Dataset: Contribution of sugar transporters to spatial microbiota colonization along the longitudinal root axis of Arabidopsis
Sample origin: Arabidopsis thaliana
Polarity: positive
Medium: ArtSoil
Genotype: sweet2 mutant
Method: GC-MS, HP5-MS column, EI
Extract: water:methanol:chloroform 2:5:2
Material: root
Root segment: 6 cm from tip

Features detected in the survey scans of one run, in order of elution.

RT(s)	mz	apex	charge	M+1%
686	66.9	2.0e3	-	-
687	281.1	1.9e3	-	-
687	89.0	1.6e3	-	-
687	157.0	1.6e3	-	-
687	236.1	1.3e3	-	-
687	206.1	2.3e3	-	-
687	124.9	1.4e3	-	-
688	151.0	6.6e3	1	19
688	128.0	6.5e3	-	-
688	221.1	6.1e3	1	27
688	81.0	5.4e3	-	-
688	177.0	4.3e3	1	21
688	116.0	4.2e3	-	-
688	163.0	4.1e3	-	-
688	107.0	3.9e3	-	-
688	219.1	3.4e3	-	-
688	165.0	3.3e3	-	-
688	143.0	3.2e3	-	-
688	80.0	2.6e3	-	-
688	141.0	2.4e3	-	-
688	190.0	1.8e3	-	-
688	173.0	1.6e3	-	-
688	204.0	1.5e3	-	-
688	175.1	1.1e4	1	18
688	191.1	1.1e4	1	21
688	115.0	8.3e3	-	-
688	91.0	8.2e3	-	-
688	205.1	7.8e3	-	-
688	179.1	5.7e3	1	21
688	129.0	5.7e3	-	-
688	233.1	5.6e3	-	-
688	235.1	5.5e3	-	-
688	124.1	5.2e3	-	-
688	105.0	4.6e3	-	-
688	189.0	4.1e3	-	-
688	135.0	4.0e3	-	-
688	161.0	4.0e3	-	-
688	87.0	3.5e3	-	-
688	95.0	3.2e3	-	-
688	88.0	2.5e3	-	-
688	102.0	2.4e3	-	-
688	106.0	2.3e3	-	-
688	261.1	2.1e3	-	-
688	159.0	2.1e3	-	-
688	142.0	2.0e3	-	-
688	94.0	1.8e3	-	-
688	121.0	1.6e3	-	-
688	93.0	1.5e3	-	-
688	81.9	1.5e3	-	-
688	187.0	1.3e3	-	-
688	119.0	3.2e3	-	-
688	145.0	2.6e3	-	-
688	203.0	2.2e3	-	-
688	65.0	1.9e3	-	-
688	201.0	1.6e3	-	-
688	231.0	1.4e3	-	-
688	120.0	2.7e3	-	-
688	243.1	2.2e3	1	20
689	245.0	1.5e3	-	-
689	271.0	1.3e3	-	-
690	344.1	2.3e3	1	21
691	327.1	2.7e3	-	-
691	343.1	5.4e3	-	-
691	211.1	2.6e3	-	-
692	447.1	1.4e3	1	43
692	205.0	1.9e3	-	-
692	292.1	3.0e3	-	-
692	84.0	2.5e3	-	-
692	220.0	1.7e3	-	-
692	143.0	1.5e3	-	-
692	231.1	2.3e3	-	-
693	317.1	1.7e3	1	35
693	160.0	1.3e3	-	-
693	83.0	3.8e3	-	-
693	201.0	1.3e3	-	-
693	191.1	4.6e3	1	23
694	232.0	2.1e3	-	-
695	217.0	2.3e3	-	-
695	228.0	1.3e3	1	24
696	220.1	1.2e4	-	-
696	218.1	1.1e4	-	-
696	100.0	2.8e3	-	-
696	244.1	1.4e3	-	-
696	243.2	3.6e3	-	-
697	296.0	2.2e3	-	-
697	209.0	1.3e3	1	21
697	295.1	5.1e3	-	-
697	281.0	2.7e3	1	30
697	266.9	2.0e3	-	-
697	208.0	1.7e3	-	-
697	356.0	1.6e3	-	-
697	324.9	1.4e3	1	35
698	207.0	6.4e3	-	-
698	341.0	4.4e3	1	33
698	355.0	3.2e3	-	-
698	219.1	3.7e3	-	-
699	125.0	1.6e3	-	-
699	83.1	3.2e3	-	-
699	215.1	2.0e3	-	-
700	159.0	2.3e3	-	-
